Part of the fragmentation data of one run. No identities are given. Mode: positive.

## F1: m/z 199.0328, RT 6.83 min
- ++++ (50-100%): 125.005; 158.005
- +++ (15-50%): 74.098; 97.010; 106.994; 176.016
- ++ (4-15%): 78.999; 128.953; 146.964; 148.021

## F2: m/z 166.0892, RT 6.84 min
- ++++ (50-100%): 120.083
- +++ (15-50%): 142.969
- ++ (4-15%): 84.962; 103.056; 166.089
- + (0-4%): 83.932

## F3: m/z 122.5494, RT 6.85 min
- ++++ (50-100%): 56.967; 79.020; 88.025
- +++ (15-50%): 81.072; 95.051; 100.026; 105.072; 118.037
- ++ (4-15%): 67.056; 96.047

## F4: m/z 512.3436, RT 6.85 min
- ++++ (50-100%): 104.109; 184.076; 512.343
- +++ (15-50%): 86.098; 125.002
- ++ (4-15%): 60.083
- + (0-4%): 71.075; 494.331

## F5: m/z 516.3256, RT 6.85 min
- ++++ (50-100%): 81.072; 93.072; 95.088; 107.088; 269.231; 287.242
- +++ (15-50%): 105.072; 109.103; 119.088; 121.103

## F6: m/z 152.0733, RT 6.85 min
- ++++ (50-100%): 110.062; 152.073
- +++ (15-50%): 88.006; 97.012; 111.022
- ++ (4-15%): 100.016; 115.966; 133.977
- + (0-4%): 111.046; 134.062

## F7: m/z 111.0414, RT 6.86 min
- ++++ (50-100%): 88.006; 97.012
- +++ (15-50%): 87.006
- ++ (4-15%): 68.051; 79.001; 83.062; 96.011; 99.016; 100.013; 106.017

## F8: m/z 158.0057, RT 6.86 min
- ++++ (50-100%): 125.005
- +++ (15-50%): 97.010; 106.994
- ++ (4-15%): 78.999; 130.010; 148.021
- + (0-4%): 120.026

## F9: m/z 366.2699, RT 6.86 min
- ++++ (50-100%): 85.030; 366.270
- ++ (4-15%): 60.083; 67.056; 79.056; 81.072; 93.072; 95.088; 121.103
- + (0-4%): 107.088

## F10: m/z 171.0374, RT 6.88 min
- ++++ (50-100%): 97.010; 148.021
- +++ (15-50%): 72.046; 89.073; 120.026; 130.010
- ++ (4-15%): 78.999; 83.088; 148.979; 171.037

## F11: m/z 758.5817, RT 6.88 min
- ++++ (50-100%): 184.076; 758.581
- +++ (15-50%): 86.098; 125.002
- ++ (4-15%): 60.083
- + (0-4%): 71.075; 98.986

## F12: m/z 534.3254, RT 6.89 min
- ++++ (50-100%): 104.109; 534.325
- +++ (15-50%): 146.984; 475.251
- ++ (4-15%): 86.098; 351.256
- + (0-4%): 60.083; 69.072; 71.075; 516.115

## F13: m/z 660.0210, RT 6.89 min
- ++++ (50-100%): 58.067; 660.020
- +++ (15-50%): 86.098; 100.114
- ++ (4-15%): 72.083; 73.090
- + (0-4%): 398.843

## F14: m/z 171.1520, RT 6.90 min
- ++++ (50-100%): 72.046; 89.073; 97.010; 148.021; 171.152
- +++ (15-50%): 120.026; 130.010; 148.979
- ++ (4-15%): 78.999; 83.087

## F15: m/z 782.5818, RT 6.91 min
- ++++ (50-100%): 184.076; 782.580
- +++ (15-50%): 86.098; 125.002
- ++ (4-15%): 60.083; 71.075
- + (0-4%): 104.109

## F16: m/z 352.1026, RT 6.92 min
- ++++ (50-100%): 269.064; 287.075; 329.086
- +++ (15-50%): 225.073; 243.084; 311.075; 352.102
- ++ (4-15%): 137.098; 267.085; 285.096

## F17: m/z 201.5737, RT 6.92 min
- ++++ (50-100%): 137.038; 145.054
- +++ (15-50%): 56.967; 116.015; 136.048; 146.043; 160.055
- ++ (4-15%): 55.936; 57.072; 95.088

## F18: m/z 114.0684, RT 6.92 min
- ++++ (50-100%): 114.068
- ++ (4-15%): 68.051; 72.939; 86.073
- + (0-4%): 69.072; 72.046; 86.062; 90.950; 91.003; 104.084

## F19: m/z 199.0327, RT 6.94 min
- ++++ (50-100%): 125.005
- +++ (15-50%): 74.098; 97.010; 106.994; 158.005; 176.016
- ++ (4-15%): 78.999; 128.953; 146.964; 148.021

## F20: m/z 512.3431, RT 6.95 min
- ++++ (50-100%): 104.109; 184.076; 512.343
- +++ (15-50%): 86.098; 125.002
- ++ (4-15%): 60.083
- + (0-4%): 71.075; 494.333

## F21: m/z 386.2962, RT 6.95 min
- ++++ (50-100%): 85.030; 386.296
- ++ (4-15%): 60.083; 67.056; 81.072; 95.088; 109.103
- + (0-4%): 144.104

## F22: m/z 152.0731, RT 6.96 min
- ++++ (50-100%): 110.062; 152.073
- +++ (15-50%): 88.006; 97.012; 111.022
- ++ (4-15%): 115.966; 133.977
- + (0-4%): 79.001; 100.016; 111.046

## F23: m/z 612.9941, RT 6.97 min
- ++++ (50-100%): 288.106; 541.919
- +++ (15-50%): 612.994
- ++ (4-15%): 245.087; 273.082; 414.005
- + (0-4%): 260.111

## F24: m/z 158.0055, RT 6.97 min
- ++++ (50-100%): 125.005
- +++ (15-50%): 97.010; 106.994
- ++ (4-15%): 78.999; 120.026; 130.010; 148.021
- + (0-4%): 55.936

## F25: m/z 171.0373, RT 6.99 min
- ++++ (50-100%): 97.010; 148.021
- +++ (15-50%): 72.046; 89.073; 120.026; 130.010
- ++ (4-15%): 78.999; 83.087; 148.979; 171.037

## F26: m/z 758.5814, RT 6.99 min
- ++++ (50-100%): 184.076; 758.580
- +++ (15-50%): 86.098; 125.002
- ++ (4-15%): 60.083
- + (0-4%): 71.075; 98.986

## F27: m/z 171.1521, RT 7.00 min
- ++++ (50-100%): 97.010; 148.021; 171.152
- +++ (15-50%): 72.046; 89.073; 120.026; 130.010; 148.979
- ++ (4-15%): 78.999; 83.087

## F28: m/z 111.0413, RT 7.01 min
- ++++ (50-100%): 88.006; 97.012
- +++ (15-50%): 87.006
- ++ (4-15%): 68.051; 83.062; 96.011; 99.016; 100.014; 106.017

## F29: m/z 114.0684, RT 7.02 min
- ++++ (50-100%): 114.068
- ++ (4-15%): 68.051; 72.939; 86.073; 91.003
- + (0-4%): 69.072; 72.046; 86.062; 90.950; 104.084

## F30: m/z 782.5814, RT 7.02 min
- ++++ (50-100%): 184.076; 782.580
- +++ (15-50%): 86.098; 125.002
- ++ (4-15%): 60.083
- + (0-4%): 71.075; 98.986

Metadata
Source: Homo sapiens
Study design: Human samples measured on a Q Exactive instrument, with pooled QC and blank runs.
Method: Q Exactive
Study: data grenoble-08-06-2020-blabla
MassIVE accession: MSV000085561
